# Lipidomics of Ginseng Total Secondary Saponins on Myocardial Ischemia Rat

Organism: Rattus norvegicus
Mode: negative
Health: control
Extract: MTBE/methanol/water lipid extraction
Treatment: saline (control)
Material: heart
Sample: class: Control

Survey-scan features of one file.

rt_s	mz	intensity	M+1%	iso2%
857	980.770	2.5e4	65	23
870	722.667	1.5e4	52	16
884	713.473	6.0e4	39	-
884	741.494	1.5e4	24	-
887	723.476	1.8e4	98	-
906	853.574	3.1e4	-	-
906	715.468	2.3e4	38	-
906	741.494	1.6e4	31	-
907	826.556	5.4e4	49	28
909	713.471	6.7e4	38	-
909	740.490	4.5e4	-	-
931	713.472	5.8e4	-	-
931	853.576	2.3e4	47	-
932	826.557	4.6e4	45	-
932	740.491	3.4e4	-	-
935	715.469	2.0e4	37	12
966	714.477	1.9e4	-	-
966	853.577	1.6e4	-	-
968	826.558	3.3e4	43	29
969	713.473	4.8e4	-	-
975	740.492	2.8e4	-	-
975	715.470	1.7e4	35	-
